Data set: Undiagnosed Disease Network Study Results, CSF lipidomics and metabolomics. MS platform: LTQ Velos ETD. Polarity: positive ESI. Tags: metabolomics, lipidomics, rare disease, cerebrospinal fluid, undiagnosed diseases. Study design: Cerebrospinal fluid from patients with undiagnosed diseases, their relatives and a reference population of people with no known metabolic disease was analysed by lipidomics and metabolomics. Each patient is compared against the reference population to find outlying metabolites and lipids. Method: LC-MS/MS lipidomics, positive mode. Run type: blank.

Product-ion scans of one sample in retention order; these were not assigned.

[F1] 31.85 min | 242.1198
strong (>30%): 182.022 224.099 225.133
medium (5-30%): 169.132 183.118 184.209 196.077 200.041 206.072 223.278

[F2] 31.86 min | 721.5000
strong (>30%): 123.041 181.083 195.098 197.079 255.120 357.148 371.163 372.165 385.179
medium (5-30%): 595.340

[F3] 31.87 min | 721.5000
strong (>30%): 591.427 595.339 636.160 647.265 661.594 663.539 685.465 702.588 703.529 704.685

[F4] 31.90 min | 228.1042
strong (>30%): 167.941 170.023 192.154 210.175 211.065
medium (5-30%): 139.957 169.162 182.188 186.931 193.145

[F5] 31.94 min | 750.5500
strong (>30%): 123.081 145.998 150.089 192.955 553.562 646.382 692.305 718.832 733.164 750.555

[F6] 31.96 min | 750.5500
strong (>30%): 665.283 690.328 691.482 692.537 715.505 732.545 733.473
medium (5-30%): 614.241 620.394 663.200

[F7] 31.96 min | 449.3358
strong (>30%): 109.101 123.041 123.116 337.233 361.306 389.230 431.313 432.146
medium (5-30%): 97.101 123.080

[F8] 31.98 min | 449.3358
strong (>30%): 389.235 431.276
medium (5-30%): 319.234 335.133 361.323 391.174 403.306 413.330 432.228 440.478

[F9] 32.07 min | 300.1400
strong (>30%): 240.208 245.094 253.305 258.194 271.081 283.088
medium (5-30%): 111.016 212.107 241.167 257.091

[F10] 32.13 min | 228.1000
strong (>30%): 168.126 169.053 170.198 192.176 210.162 211.157
medium (5-30%): 102.124 155.052 182.204 193.102

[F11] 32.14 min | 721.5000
strong (>30%): 123.042 181.084 195.097 197.079 255.119 357.144 371.162 372.163 385.176 595.341

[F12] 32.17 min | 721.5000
strong (>30%): 591.224 595.354 633.291 636.340 660.609 661.411 663.385 702.565 703.503 704.498

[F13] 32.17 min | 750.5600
strong (>30%): 112.080 131.903 231.845 233.084 295.342 436.653 536.486 675.523 692.299 713.632

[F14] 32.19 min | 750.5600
strong (>30%): 614.253 663.505 665.012 690.493 692.429 732.285 733.535
medium (5-30%): 615.315 620.464 691.203

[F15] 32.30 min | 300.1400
strong (>30%): 245.176 282.235 283.149
medium (5-30%): 97.110 98.095 113.872 123.142 212.087 240.164 272.109

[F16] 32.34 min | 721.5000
strong (>30%): 123.041 181.082 197.079 357.145 371.162 372.164 385.181 595.330 605.367
medium (5-30%): 109.101

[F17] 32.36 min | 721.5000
strong (>30%): 703.393 721.493
medium (5-30%): 531.351 585.066 591.456 595.399 636.293 661.327 663.499 704.560

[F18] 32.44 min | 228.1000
strong (>30%): 168.106 169.072 169.986 182.209 186.058 187.123 192.015 193.151 210.190 211.254

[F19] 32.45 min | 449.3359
strong (>30%): 95.085 123.041 123.116 277.141 333.276 335.188 359.260 361.311 389.233 431.314

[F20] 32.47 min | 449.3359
strong (>30%): 389.270 431.250
medium (5-30%): 347.227 349.217 361.375 375.245 391.306 413.284 432.286 440.365

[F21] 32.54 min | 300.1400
strong (>30%): 282.198 283.299
medium (5-30%): 98.041 113.136 114.098 154.958 184.092 240.993 245.033 280.352

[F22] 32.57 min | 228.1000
strong (>30%): 168.058 170.100 186.942 192.242 210.056 211.109
medium (5-30%): 123.057 169.171 186.178 193.231

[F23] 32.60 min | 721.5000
strong (>30%): 123.041 137.057 181.083 195.100 197.077 255.120 357.146 371.162 372.168 595.336

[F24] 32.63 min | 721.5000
strong (>30%): 591.391 595.323 661.515 663.342 703.574 704.511
medium (5-30%): 588.806 636.051 647.402 686.573

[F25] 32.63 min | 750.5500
strong (>30%): 90.016 107.862 119.085 158.818 262.038 335.759 418.783 477.825 606.999 674.492

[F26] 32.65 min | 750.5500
strong (>30%): 614.110 665.303 690.327 691.193 692.257 732.368 733.426
medium (5-30%): 450.260 676.343 693.394

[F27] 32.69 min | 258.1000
strong (>30%): 240.084 241.120
medium (5-30%): 138.116 184.219 198.089 212.247 213.204 215.092 216.240 223.233

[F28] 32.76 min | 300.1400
strong (>30%): 211.117 283.212
medium (5-30%): 145.991 156.103 157.938 240.126 244.991 254.127 264.209 265.165

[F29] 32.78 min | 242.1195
strong (>30%): 169.198 182.038 225.213
medium (5-30%): 98.052 154.054 156.202 180.135 182.996 196.115 200.066

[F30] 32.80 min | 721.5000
strong (>30%): 591.356 595.355 636.322 661.323 663.401 702.626 703.578 704.635
medium (5-30%): 633.424 662.683

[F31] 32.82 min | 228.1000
strong (>30%): 168.132 170.099 192.174 210.077 211.142
medium (5-30%): 168.968 182.130 186.150 187.018 193.067

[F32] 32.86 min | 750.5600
strong (>30%): 127.039 235.780 432.511 508.046 621.618 630.305 692.329 723.708 728.638 750.561

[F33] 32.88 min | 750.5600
strong (>30%): 665.380 666.056 669.316 690.486 692.437 732.612
medium (5-30%): 615.125 693.414 715.344 733.600

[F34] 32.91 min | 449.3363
strong (>30%): 95.085 123.042 123.080 123.116 251.121 337.235 347.289 361.302 389.221 431.316

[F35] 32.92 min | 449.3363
strong (>30%): 389.318 431.237
medium (5-30%): 123.111 347.310 361.227 364.116 375.245 391.247 413.255 432.301

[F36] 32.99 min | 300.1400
strong (>30%): 240.126 245.242 282.305 283.135
medium (5-30%): 82.095 113.047 122.074 178.113 252.200 255.083

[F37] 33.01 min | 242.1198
strong (>30%): 182.052 224.117 225.123
medium (5-30%): 98.048 168.056 169.064 182.985 196.224 200.068 207.077

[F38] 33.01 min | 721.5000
strong (>30%): 123.042 137.057 181.082 195.099 211.094 255.121 357.147 371.162 372.163 385.177

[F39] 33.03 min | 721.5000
strong (>30%): 591.222 595.282 661.311 703.452 704.484
medium (5-30%): 461.120 636.292 663.424 685.284 702.479

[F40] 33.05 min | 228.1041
strong (>30%): 168.160 170.014 182.216 186.141 187.001 192.214 210.072 211.030
medium (5-30%): 193.195 200.136

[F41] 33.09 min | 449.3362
strong (>30%): 95.085 99.044 109.101 123.041 193.129 284.233 361.258 361.303 389.244 431.319

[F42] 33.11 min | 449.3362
strong (>30%): 361.245 389.228 431.218
medium (5-30%): 313.062 390.352 391.342 405.360 413.149 432.190 440.251

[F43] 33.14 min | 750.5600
strong (>30%): 99.113 210.924 256.200 263.860 284.269 321.161 388.929 466.040 546.907 750.553

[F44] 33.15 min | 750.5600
strong (>30%): 665.265 732.578 733.551 750.554
medium (5-30%): 614.338 615.062 690.561 691.649 692.442 731.930

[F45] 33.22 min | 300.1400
strong (>30%): 167.939 239.984 282.248 283.325
medium (5-30%): 73.027 114.146 160.897 185.172 239.278 245.061

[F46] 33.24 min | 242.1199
strong (>30%): 98.028 168.948 182.091 224.187 225.218
medium (5-30%): 183.124 184.076 196.043 199.256 200.094

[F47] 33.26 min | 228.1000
strong (>30%): 167.975 170.062 186.020 192.180 193.153 210.077 211.053
medium (5-30%): 138.010 182.070 186.980

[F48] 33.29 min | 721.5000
strong (>30%): 123.041 181.084 195.099 197.078 211.093 255.120 269.136 371.163 595.339 661.434

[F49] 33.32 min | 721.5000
strong (>30%): 661.390 703.519
medium (5-30%): 585.363 595.332 633.507 636.253 663.443 675.373 702.610 704.483

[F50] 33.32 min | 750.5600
strong (>30%): 150.930 206.784 223.007 266.148 365.851 524.681 535.712 552.233 729.738 750.570

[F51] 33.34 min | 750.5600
strong (>30%): 614.101 615.060 665.374 690.635 692.001 714.658 715.519 731.869 732.692 733.676

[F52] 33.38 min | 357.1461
strong (>30%): 136.960 196.897 208.999 265.167 269.135 283.055 297.174 311.249 339.294
medium (5-30%): 225.220

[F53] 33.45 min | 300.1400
strong (>30%): 282.235 283.188
medium (5-30%): 137.011 164.943 170.035 175.112 213.132 245.012 254.289 258.051

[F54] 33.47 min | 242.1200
strong (>30%): 181.986 224.077 225.122
medium (5-30%): 135.077 155.042 169.116 183.059 183.946 196.133 199.979

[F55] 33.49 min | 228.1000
strong (>30%): 168.021 169.186 170.000 182.046 187.012 192.194 210.061 210.984
medium (5-30%): 186.075 193.209

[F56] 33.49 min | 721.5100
strong (>30%): 123.042 197.079 255.119 357.147 371.162 372.166 595.340
medium (5-30%): 181.084 195.099 253.140

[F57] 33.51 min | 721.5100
strong (>30%): 531.297 585.141 636.204 661.392 663.324 703.574 704.620
medium (5-30%): 591.402 595.269 637.199

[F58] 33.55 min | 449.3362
strong (>30%): 95.086 109.102 123.040 123.116 337.234 361.305 387.317 389.190 389.228 431.311

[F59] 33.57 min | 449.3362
strong (>30%): 389.343 431.291
medium (5-30%): 313.307 333.413 335.311 361.348 387.270 391.318 413.259 432.305

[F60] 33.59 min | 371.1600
strong (>30%): 371.160
medium (5-30%): 128.881 241.229 258.999 268.318 283.186 297.149 311.044 353.251 355.060
